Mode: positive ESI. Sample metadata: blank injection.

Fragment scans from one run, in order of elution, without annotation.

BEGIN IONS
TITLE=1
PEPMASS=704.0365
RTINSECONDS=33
361.014 9
463.131 9
518.558 9
539.988 7
542.834 7
572.445 8
622.034 9
644.012 100
645.010 33
680.315 8
END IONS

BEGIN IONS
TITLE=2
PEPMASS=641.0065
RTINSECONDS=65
261.065 74
282.009 74
350.335 74
401.867 83
412.942 100
421.993 83
460.993 86
561.497 91
594.927 69
622.049 100
END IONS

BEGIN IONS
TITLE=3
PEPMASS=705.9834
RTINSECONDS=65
86.095 7
98.976 5
186.964 7
276.916 5
303.062 6
439.980 6
602.021 6
644.008 100
645.015 12
705.974 13
END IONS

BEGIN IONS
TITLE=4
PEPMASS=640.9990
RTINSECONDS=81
222.993 78
310.047 70
327.083 65
330.897 100
362.945 62
390.464 70
466.986 73
502.865 85
507.084 50
515.905 50
END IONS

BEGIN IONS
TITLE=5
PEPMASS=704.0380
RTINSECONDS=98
311.996 8
416.958 8
462.887 6
468.821 8
602.029 9
624.026 7
641.021 8
644.010 100
645.012 40
646.008 14
END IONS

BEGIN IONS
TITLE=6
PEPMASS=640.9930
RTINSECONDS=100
219.023 30
225.047 30
228.915 30
247.998 34
254.879 42
398.978 43
429.476 46
466.523 32
602.022 37
640.998 100
END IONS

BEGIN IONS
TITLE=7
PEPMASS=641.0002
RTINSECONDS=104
215.940 31
294.986 29
310.975 30
477.961 34
481.283 28
520.964 27
549.082 31
602.049 41
637.959 28
641.001 100
END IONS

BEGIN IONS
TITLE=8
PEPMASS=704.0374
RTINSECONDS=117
219.971 9
312.030 9
374.834 8
484.998 9
529.108 11
537.589 7
590.729 8
643.931 8
644.012 100
645.017 28
END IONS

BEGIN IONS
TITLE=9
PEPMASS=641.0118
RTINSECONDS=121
187.063 61
316.938 66
355.066 61
355.968 74
418.985 61
455.990 84
500.417 89
508.992 74
582.015 100
602.020 79
END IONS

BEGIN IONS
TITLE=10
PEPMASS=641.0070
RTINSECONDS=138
392.913 38
419.003 42
436.494 39
439.918 47
503.457 41
558.068 50
582.024 36
602.018 73
637.954 36
640.998 100
END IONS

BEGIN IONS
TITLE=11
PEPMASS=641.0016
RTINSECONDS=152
300.098 42
346.911 40
446.544 43
480.527 53
515.075 48
535.948 42
599.867 42
602.014 70
622.036 60
641.008 100
END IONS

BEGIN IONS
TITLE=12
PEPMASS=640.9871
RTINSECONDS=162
183.074 75
211.984 78
318.045 83
383.063 100
429.112 75
473.199 93
493.969 90
515.935 78
524.913 78
638.388 93
END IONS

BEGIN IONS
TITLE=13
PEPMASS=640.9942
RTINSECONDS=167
240.067 58
250.066 56
271.014 71
323.027 83
384.829 58
395.941 65
443.538 92
592.740 58
602.022 100
610.017 60
END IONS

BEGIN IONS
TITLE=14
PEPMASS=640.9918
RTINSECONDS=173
200.016 48
240.970 61
248.913 46
249.934 59
433.994 46
514.824 52
521.644 56
522.254 57
602.022 100
622.023 61
END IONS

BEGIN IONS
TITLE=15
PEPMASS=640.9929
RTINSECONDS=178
217.889 48
305.014 55
328.997 49
376.141 51
499.482 38
509.478 58
511.893 45
512.797 58
515.547 45
602.018 100
END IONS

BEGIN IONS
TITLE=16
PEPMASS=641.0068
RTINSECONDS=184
202.923 60
243.942 52
327.838 58
368.429 62
436.975 56
474.575 52
480.986 66
599.963 58
602.026 100
639.428 54
END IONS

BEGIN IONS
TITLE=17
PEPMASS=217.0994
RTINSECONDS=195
78.003 35
95.094 38
128.980 34
134.985 34
147.047 39
178.004 29
192.998 100
195.049 40
197.016 38
199.100 46
END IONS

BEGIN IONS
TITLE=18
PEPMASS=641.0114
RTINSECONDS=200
267.046 84
320.199 73
338.972 68
349.019 81
425.036 100
511.941 84
517.004 89
519.413 68
617.962 70
622.024 81
END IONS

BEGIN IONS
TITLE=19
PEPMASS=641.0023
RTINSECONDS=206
164.932 36
287.951 36
309.980 48
355.168 38
432.961 39
454.547 38
478.923 38
531.013 62
602.024 88
641.010 100
END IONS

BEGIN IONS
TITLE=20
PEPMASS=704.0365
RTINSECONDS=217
352.018 10
361.016 8
393.189 8
529.010 11
535.646 8
580.581 9
639.245 11
644.009 100
644.524 8
645.010 32
END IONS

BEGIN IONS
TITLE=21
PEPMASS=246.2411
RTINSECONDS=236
97.992 7
104.964 10
155.003 6
157.024 6
167.101 8
173.009 7
191.083 6
217.054 7
233.008 6
246.243 100
END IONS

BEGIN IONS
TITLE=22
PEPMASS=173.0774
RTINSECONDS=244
112.984 7
126.045 9
148.956 7
149.935 8
150.012 27
151.058 8
151.936 7
157.004 10
160.987 9
173.078 100
END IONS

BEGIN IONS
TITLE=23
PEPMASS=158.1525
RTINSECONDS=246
116.960 6
119.025 12
128.992 7
134.985 6
141.087 12
144.964 8
146.058 9
149.009 5
158.156 100
END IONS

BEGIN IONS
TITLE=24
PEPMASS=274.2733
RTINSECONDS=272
187.024 7
194.034 6
209.028 8
210.984 7
231.964 7
233.078 13
234.061 6
256.261 5
272.192 8
274.271 100
END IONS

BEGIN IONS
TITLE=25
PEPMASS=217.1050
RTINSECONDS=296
123.082 8
128.989 11
151.009 9
166.939 8
187.117 14
193.009 10
198.976 7
206.058 10
211.013 10
217.106 100
END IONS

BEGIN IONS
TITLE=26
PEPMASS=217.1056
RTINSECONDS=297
105.068 7
124.967 10
141.965 9
146.996 6
159.094 8
165.007 11
170.989 7
204.077 8
211.048 8
217.105 100
END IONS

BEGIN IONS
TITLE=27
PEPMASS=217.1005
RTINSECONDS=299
125.049 56
138.982 63
144.059 61
181.005 58
181.065 100
184.073 68
187.057 54
192.090 66
193.002 54
209.034 58
END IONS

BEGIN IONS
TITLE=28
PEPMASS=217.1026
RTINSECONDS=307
119.000 6
134.884 7
142.011 10
158.002 11
193.926 9
195.113 8
202.964 8
204.028 11
209.127 10
217.104 100
END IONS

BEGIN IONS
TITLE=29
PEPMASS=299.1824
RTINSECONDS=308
77.006 8
84.081 9
167.067 6
180.076 6
219.029 12
229.076 7
281.138 8
287.038 6
293.063 6
299.183 100
END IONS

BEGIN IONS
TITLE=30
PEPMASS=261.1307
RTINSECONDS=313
83.045 11
154.936 6
157.987 7
173.017 7
173.943 8
176.996 6
205.993 8
209.034 6
226.147 7
261.130 100
END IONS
